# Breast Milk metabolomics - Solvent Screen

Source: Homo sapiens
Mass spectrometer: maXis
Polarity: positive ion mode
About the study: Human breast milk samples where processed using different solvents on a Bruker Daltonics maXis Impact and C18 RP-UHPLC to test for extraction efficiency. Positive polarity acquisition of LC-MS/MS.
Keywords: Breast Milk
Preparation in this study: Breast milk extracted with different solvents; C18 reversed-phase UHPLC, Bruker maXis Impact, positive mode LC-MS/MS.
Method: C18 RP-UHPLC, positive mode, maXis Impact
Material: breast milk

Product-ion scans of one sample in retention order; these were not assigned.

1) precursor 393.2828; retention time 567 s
masses: [149.0187, 150.0190, 151.0229, 153.9957, 206.1132, 281.1602, 296.1592, 303.2192, 349.2287, 393.2850]
heights: [10000, 1575, 1064, 962, 2070, 991, 962, 1428, 962, 5132]

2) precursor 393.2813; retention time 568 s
masses: [149.0179, 149.0501, 150.0212, 151.1494, 163.0670, 167.0245, 187.0334, 234.0735, 349.2235, 393.2831]
heights: [10000, 914, 2385, 629, 593, 760, 541, 578, 914, 2517]

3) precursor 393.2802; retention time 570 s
masses: [148.9575, 149.0166, 150.0204, 151.0512, 167.0299, 242.2695, 281.1034, 281.1622, 391.2742, 393.2819]
heights: [733, 10000, 1982, 681, 724, 655, 897, 836, 1172, 2766]

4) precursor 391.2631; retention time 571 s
masses: [145.0551, 149.0164, 150.0194, 150.8780, 169.0780, 179.1225, 205.1456, 227.0396, 389.2378, 389.3165]
heights: [1121, 10000, 1471, 1226, 1226, 1331, 1226, 1296, 1716, 1576]

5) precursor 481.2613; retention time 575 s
masses: [95.0846, 157.0809, 227.0203, 228.2157, 330.0374, 345.1978, 349.2760, 425.2859, 437.1989, 481.2585]
heights: [1056, 997, 939, 1261, 923, 997, 909, 1173, 923, 10000]

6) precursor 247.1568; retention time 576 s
masses: [107.0575, 108.0645, 124.0822, 134.9645, 148.0820, 149.0854, 153.0589, 162.0389, 165.1088, 190.0902]
heights: [2255, 957, 10000, 1096, 2759, 970, 630, 781, 1133, 768]

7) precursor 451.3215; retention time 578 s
masses: [109.0983, 189.0643, 226.0269, 331.2101, 341.0167, 395.2171, 409.2135, 413.2530, 449.1775, 451.3197]
heights: [1183, 1067, 1083, 1067, 1033, 1033, 1100, 1650, 1483, 10000]

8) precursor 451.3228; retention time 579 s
masses: [95.0835, 107.0775, 152.0801, 153.1385, 226.1263, 240.2272, 270.3029, 285.2364, 413.2515, 451.3221]
heights: [1110, 1019, 1005, 975, 1019, 959, 975, 1140, 1499, 10000]

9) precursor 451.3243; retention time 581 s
masses: [135.1158, 137.1312, 173.1459, 183.1674, 229.1722, 251.1481, 257.2030, 311.1474, 314.9564, 451.3229]
heights: [834, 726, 864, 942, 1669, 1030, 893, 717, 707, 10000]

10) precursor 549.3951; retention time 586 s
masses: [282.2451, 293.2010, 295.2188, 321.1884, 347.0116, 374.0043, 377.2366, 399.1989, 493.9905, 549.3914]
heights: [877, 1498, 1484, 1188, 891, 877, 1093, 904, 999, 10000]

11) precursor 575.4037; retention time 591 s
masses: [110.1018, 151.1110, 257.1973, 295.1716, 319.2115, 320.2172, 375.2329, 573.3781, 573.4619, 575.4071]
heights: [1223, 1151, 1554, 1036, 6113, 1597, 1338, 1798, 1597, 10000]

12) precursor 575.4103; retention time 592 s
masses: [109.1039, 135.1121, 229.0765, 259.1128, 319.2126, 320.2200, 337.2836, 377.2499, 573.3901, 575.4117]
heights: [840, 792, 816, 852, 4189, 1129, 792, 1129, 960, 10000]

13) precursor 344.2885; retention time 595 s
masses: [172.1342, 179.0564, 180.1994, 230.1521, 245.1470, 245.1750, 283.1918, 300.7814, 328.2574, 344.2889]
heights: [929, 685, 813, 801, 871, 743, 871, 778, 1115, 10000]

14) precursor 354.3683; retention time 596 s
masses: [81.9920, 85.0989, 102.0910, 121.1007, 131.1234, 144.1365, 193.0398, 208.0040, 284.2926, 354.3684]
heights: [797, 746, 1282, 737, 757, 828, 737, 686, 5391, 10000]

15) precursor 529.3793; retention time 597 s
masses: [95.0840, 123.0417, 154.0812, 190.9016, 229.1757, 285.2401, 343.2182, 495.9413, 527.2672, 529.3784]
heights: [1487, 1426, 1242, 2200, 2159, 1344, 1670, 1569, 1833, 10000]

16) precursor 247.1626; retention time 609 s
masses: [83.0751, 107.0578, 124.0852, 125.0870, 148.0840, 149.0891, 153.0624, 165.0824, 165.1099, 231.1684]
heights: [1108, 2202, 10000, 1648, 4197, 1552, 969, 873, 1011, 900]

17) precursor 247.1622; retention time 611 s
masses: [91.0489, 107.0566, 121.0142, 123.0917, 124.0836, 148.0842, 149.0830, 162.0423, 188.0780, 190.1090]
heights: [687, 1236, 663, 801, 10000, 2402, 812, 743, 870, 755]

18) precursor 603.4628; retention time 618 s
masses: [107.0473, 207.0260, 265.1794, 285.2432, 319.2239, 320.2313, 321.2520, 532.4258, 601.4572, 603.4606]
heights: [1042, 1074, 2749, 1454, 2859, 1122, 1169, 1122, 1248, 10000]

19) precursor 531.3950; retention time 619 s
masses: [91.0475, 95.0899, 131.0304, 135.0012, 151.1428, 181.0578, 229.1814, 327.2273, 529.3658, 531.3940]
heights: [1252, 1145, 1234, 1342, 1288, 1234, 1395, 1216, 2057, 10000]

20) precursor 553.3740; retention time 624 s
masses: [255.0519, 263.1914, 312.1622, 313.1718, 314.1738, 315.1678, 551.3371, 553.3746]
heights: [391, 1160, 595, 10000, 2563, 558, 675, 6050]

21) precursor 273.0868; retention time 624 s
masses: [88.0792, 97.0639, 106.0769, 107.0825, 123.0748, 148.0857, 149.0665, 230.1357, 271.2767, 273.0898]
heights: [7145, 6427, 6251, 6162, 10000, 8128, 6786, 9553, 6251, 7946]

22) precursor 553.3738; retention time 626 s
masses: [263.1913, 264.1966, 312.1586, 313.1720, 314.1775, 315.1743, 383.0233, 550.6066, 553.3741]
heights: [797, 461, 322, 10000, 2333, 443, 304, 400, 3918]

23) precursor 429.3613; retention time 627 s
masses: [109.0965, 149.0925, 163.1080, 165.0870, 191.0991, 205.1166, 233.1480, 327.2198, 427.2947, 429.3609]
heights: [2000, 2375, 2593, 10000, 2297, 3110, 2141, 2109, 1891, 3484]

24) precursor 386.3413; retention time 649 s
masses: [111.0775, 125.1173, 168.0015, 174.0952, 184.0942, 245.1809, 342.1719, 354.3166, 372.3282, 386.3406]
heights: [622, 622, 651, 708, 536, 584, 861, 641, 651, 10000]

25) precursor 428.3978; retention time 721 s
masses: [90.9786, 158.9658, 167.0253, 203.0353, 215.0550, 221.0506, 254.0179, 259.1284, 315.1633, 428.3966]
heights: [594, 739, 530, 490, 490, 538, 490, 522, 514, 10000]

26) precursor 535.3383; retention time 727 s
masses: [89.0681, 128.9591, 135.0061, 231.2117, 316.8125, 329.0469, 333.1560, 417.8470, 532.4069, 535.3392]
heights: [1009, 903, 979, 1039, 949, 949, 994, 964, 1220, 10000]

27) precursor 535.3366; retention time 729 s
masses: [99.0810, 183.0652, 223.0717, 238.2619, 355.2703, 361.7743, 363.7886, 427.8161, 492.2561, 535.3391]
heights: [758, 1230, 782, 857, 782, 807, 845, 870, 931, 10000]

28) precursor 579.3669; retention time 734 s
masses: [199.0710, 241.0232, 271.1678, 282.2081, 334.3807, 343.2354, 532.1836, 534.3503, 545.1942, 579.3652]
heights: [1191, 1137, 848, 848, 830, 812, 920, 956, 848, 10000]

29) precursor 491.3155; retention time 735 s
masses: [111.0100, 139.0740, 155.0461, 161.1117, 167.0162, 201.8657, 282.8293, 432.2530, 489.3260, 491.3083]
heights: [1063, 1149, 1527, 1098, 1029, 1063, 2230, 1132, 995, 10000]

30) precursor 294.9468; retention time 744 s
masses: [90.9796, 115.9678, 117.9643, 119.9600, 133.9760, 158.9733, 213.9464, 229.9640, 231.9598, 247.9769]
heights: [989, 10000, 4163, 1749, 2172, 929, 1700, 1038, 1592, 1364]

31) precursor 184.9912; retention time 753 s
masses: [98.9628, 99.9741, 114.9601, 115.9694, 116.9761, 118.9703, 126.9712, 126.9919, 128.9666, 130.9584]
heights: [2178, 1227, 1841, 1058, 10000, 2346, 1979, 1043, 2163, 1104]

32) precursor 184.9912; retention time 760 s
masses: [98.9670, 100.9608, 114.9613, 115.9678, 116.9758, 117.9828, 118.9703, 128.9725, 130.9748, 148.9665]
heights: [1333, 2386, 2053, 1333, 10000, 2106, 3035, 1368, 1509, 1385]

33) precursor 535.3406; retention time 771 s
masses: [170.0626, 170.9688, 190.8873, 191.9214, 217.0822, 355.2222, 399.1382, 421.8434, 453.8142, 535.3429]
heights: [875, 889, 972, 861, 972, 875, 958, 875, 958, 10000]

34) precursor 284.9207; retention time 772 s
masses: [115.9686, 192.8801, 194.8758, 202.8774, 210.8922, 212.8882, 220.8758, 228.9034, 230.8732, 233.9051]
heights: [6733, 10000, 5889, 5269, 6245, 5576, 8110, 7202, 5088, 6377]

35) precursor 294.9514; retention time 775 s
masses: [115.9684, 116.9757, 117.9644, 118.9676, 119.9581, 133.9795, 143.9733, 189.9663, 211.9553, 229.9659]
heights: [10000, 1444, 6904, 1287, 2847, 2507, 1024, 1011, 1024, 2205]

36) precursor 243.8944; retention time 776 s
masses: [98.9620, 100.1164, 100.1322, 115.9682, 116.9813, 142.1646, 180.9735, 184.2138, 186.2305, 242.2961]
heights: [1036, 5630, 1382, 2211, 1226, 10000, 1157, 1658, 5166, 2954]

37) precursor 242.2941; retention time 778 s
masses: [100.1148, 115.9708, 128.1490, 142.1636, 143.9760, 150.9640, 184.2153, 186.2309, 187.2370, 242.2948]
heights: [2058, 1105, 2041, 4219, 1241, 1055, 2722, 1411, 1752, 10000]

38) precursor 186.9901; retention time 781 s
masses: [94.0702, 98.9652, 100.9575, 102.9567, 106.9091, 116.9761, 118.9714, 126.9728, 128.9710, 148.9651]
heights: [1220, 1414, 1399, 2113, 1697, 10000, 3318, 1979, 2142, 1354]

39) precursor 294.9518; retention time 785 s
masses: [91.0582, 109.1055, 114.1353, 115.9696, 117.9652, 119.9581, 133.9799, 135.9756, 211.9530, 247.9794]
heights: [1010, 1142, 1034, 7979, 10000, 2573, 1959, 1526, 1310, 1743]

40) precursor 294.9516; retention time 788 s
masses: [98.9660, 115.9694, 117.9649, 119.9614, 125.9676, 133.9807, 227.1324, 229.9698, 232.9605, 293.1500]
heights: [1392, 10000, 8955, 1403, 963, 3186, 1118, 2092, 952, 963]

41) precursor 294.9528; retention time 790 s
masses: [114.9611, 115.9695, 117.9664, 119.9636, 133.9797, 135.9751, 158.9706, 211.9539, 229.9689, 247.9788]
heights: [1476, 10000, 3018, 2439, 1976, 1219, 1990, 1232, 3850, 1296]

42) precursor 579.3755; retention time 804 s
masses: [127.0481, 144.0867, 176.9647, 209.0475, 212.0561, 287.1545, 367.1952, 391.1295, 419.2925, 579.3749]
heights: [861, 1039, 1039, 861, 1113, 1024, 1068, 891, 979, 10000]

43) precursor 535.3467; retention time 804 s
masses: [158.0141, 176.0377, 199.0668, 263.0708, 288.9055, 344.3041, 400.8328, 451.2763, 459.8320, 535.3494]
heights: [1670, 1449, 2394, 1388, 1409, 1267, 1328, 1328, 1549, 10000]

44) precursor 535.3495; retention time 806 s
masses: [111.0103, 211.0157, 292.9886, 333.1899, 367.8247, 471.8200, 477.8633, 507.2585, 533.4485, 535.3499]
heights: [992, 1024, 1122, 1284, 1008, 1301, 1041, 943, 1138, 10000]

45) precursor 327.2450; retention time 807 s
masses: [98.9664, 115.9693, 215.9010, 217.8985, 220.8808, 222.8756, 233.9107, 243.8977, 261.9081, 327.2493]
heights: [2153, 3208, 2340, 3457, 2754, 2649, 10000, 3396, 3726, 2361]

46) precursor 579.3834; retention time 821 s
masses: [107.0898, 224.0453, 237.1329, 255.0710, 327.2611, 343.2457, 373.2473, 374.2680, 379.2455, 579.3836]
heights: [1077, 1150, 1113, 1515, 1168, 1132, 1552, 1259, 1003, 10000]

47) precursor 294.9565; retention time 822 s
masses: [115.9705, 116.9750, 117.9669, 119.9613, 133.9818, 158.9729, 213.9566, 229.9711, 231.9709, 247.9763]
heights: [10000, 1191, 7705, 2076, 1949, 1433, 1001, 1738, 1075, 1433]

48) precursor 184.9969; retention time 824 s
masses: [68.0403, 98.9675, 99.9729, 100.9620, 114.9639, 115.9713, 116.9788, 118.9745, 126.9763, 148.9702]
heights: [1215, 3083, 1262, 1262, 1885, 1714, 10000, 2976, 4580, 1729]

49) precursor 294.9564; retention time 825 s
masses: [74.9422, 98.9678, 115.9711, 117.9664, 119.9614, 133.9836, 158.9735, 211.9573, 229.9696, 247.9844]
heights: [968, 538, 10000, 5322, 1598, 1813, 860, 760, 1183, 776]

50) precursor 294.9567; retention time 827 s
masses: [115.9705, 116.9761, 117.9659, 119.9623, 120.9629, 133.9823, 135.9783, 197.9682, 211.9580, 247.9822]
heights: [7339, 1418, 10000, 1549, 975, 1183, 2028, 801, 2054, 1515]

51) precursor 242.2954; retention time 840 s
masses: [100.1161, 128.1525, 130.1645, 142.1659, 143.1687, 184.2150, 185.2159, 186.2303, 187.2340, 242.2950]
heights: [4849, 482, 1467, 10000, 1401, 2162, 793, 4417, 608, 9419]

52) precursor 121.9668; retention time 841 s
masses: [83.0595, 90.9347, 103.9570, 104.0526, 107.0582, 107.0734, 108.0629, 121.9664]
heights: [8667, 3809, 4666, 6191, 10000, 5049, 7236, 9712]
